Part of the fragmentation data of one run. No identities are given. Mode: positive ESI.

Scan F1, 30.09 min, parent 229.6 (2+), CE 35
209.1[10000];217.7[2576];211.2[572];148.1[436];229.5[363];216.8[283]

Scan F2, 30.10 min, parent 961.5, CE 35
655.5[10000];899.6[5947];830.1[2627];885.5[2202];859.5[2098];903.3[1984];943.6[1483];900.6[1332];637.5[1233];829.4[1211];901.5[1137];815.1[1135];902.7[1025];817.9[930];917.3[868];873.4[710];597.5[602];818.6[493];713.3[477];881.7[475];726.4[466];697.6[446];656.6[445];949.5[430];540.5[415];343.1[402];841.6[379];581.8[359];778.7[343];551.7[341];904.0[333];925.6[331];727.4[307];872.8[303];599.2[295];568.6[294]

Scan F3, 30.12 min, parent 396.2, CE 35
360.9[10000];343.0[5718];231.0[5264];247.1[3799];248.9[2451];379.4[1945];377.3[1853];127.0[950];378.3[820];229.1[671];362.0[527];344.1[408];376.5[396];383.1[351];384.4[303];209.1[299];351.3[291];359.1[282];337.3[280];385.6[279];355.2[279];335.2[267];374.3[257];375.4[251];232.1[222];239.2[217];266.2[216]

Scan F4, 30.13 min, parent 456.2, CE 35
348.9[10000];249.2[4441];231.0[4241];289.9[3931];331.0[2189];348.3[1903];248.5[1858];313.0[1659];289.0[1392];438.5[682];368.1[494];271.2[483];295.2[471];213.0[457];437.5[433];365.2[414];410.3[358];382.8[344];439.4[339];185.1[337];324.0[337];191.1[277];269.2[273];307.2[242];145.1[234];436.3[233];366.1[231];167.2[214];186.0[207]

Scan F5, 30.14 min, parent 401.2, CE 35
357.2[10000];383.4[1147];315.2[668];369.3[544];355.2[473];271.2[347];381.2[294];391.2[263];327.1[254];382.2[239];339.3[236];337.3[231];227.2[225];341.4[206]

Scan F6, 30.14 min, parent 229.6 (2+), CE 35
209.1[10000];217.7[2590];211.1[2023];148.1[1672];212.1[478];197.2[429];188.1[315];229.6[301];201.1[271];189.3[262];216.4[246];187.1[244];169.2[238];171.0[228];185.2[226]

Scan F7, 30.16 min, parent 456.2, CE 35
348.9[10000];248.9[5200];231.0[3943];289.3[3447];290.2[2496];331.1[2079];313.0[1904];438.5[1193];348.1[1171];368.1[757];295.1[756];437.6[749];382.9[611];365.2[445];439.2[412];424.2[387];213.1[381];167.1[340];393.1[338];145.0[333];185.1[316];420.5[309];404.3[303];418.3[293];307.2[286];366.0[255];434.2[244];143.2[239];271.3[236];212.3[214];412.4[212];245.2[211];447.7[207];358.3[206]

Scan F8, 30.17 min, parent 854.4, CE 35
571.2[10000];501.2[5259];515.2[5088];487.1[2754];589.1[2047];570.6[1383];279.2[549];275.3[517];319.3[443];323.0[396];810.4[391];469.1[358];455.3[357];363.1[334];514.6[307];451.3[287];367.1[271];765.1[248];710.5[247];498.4[246];293.1[240];767.9[238];783.5[233];679.2[230];692.4[209]

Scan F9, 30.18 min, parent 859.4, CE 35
815.5[10000];611.4[1528];773.4[710];593.5[388];841.4[337];653.6[206]

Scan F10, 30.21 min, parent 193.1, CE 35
133.1[10000];175.1[2517];173.1[1934];135.2[686];109.1[502];121.1[490];149.2[440];119.1[415];165.1[399];163.1[378];151.1[301];139.2[278];161.1[274];107.2[236];137.1[236];147.2[233]

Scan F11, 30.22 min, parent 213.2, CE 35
193.1[10000];195.1[9961];135.1[3030];153.2[2954];175.2[2808];169.3[2498];87.9[2451];119.1[2246];185.1[1842];133.2[1631];157.2[1503];167.0[1418];204.3[1168];177.3[1113];139.0[1104];171.2[1037];109.1[933];181.2[854];201.2[831];196.1[772];155.2[710];149.2[626];95.1[624];131.0[617];203.4[589];173.1[562];121.1[451];168.2[451];143.1[438];127.2[417];123.2[406];176.6[384];170.2[348];129.2[303];187.2[274];81.0[273]

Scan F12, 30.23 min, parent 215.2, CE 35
195.1[10000];175.2[3740];135.1[3391];119.0[3191];194.1[2197];197.1[1570];196.2[1092];193.2[657];198.1[623];173.1[595];109.2[586];174.2[396];205.0[382];133.0[380];176.2[317];202.8[302];206.1[278];187.1[239];167.9[231];171.1[222];201.9[214]

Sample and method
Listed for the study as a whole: Medicago truncatula, blank sample
Mass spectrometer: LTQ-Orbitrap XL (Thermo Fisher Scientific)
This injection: tissue: shoot; treatment: 18O-labeled; organism: Medicago truncatula
Data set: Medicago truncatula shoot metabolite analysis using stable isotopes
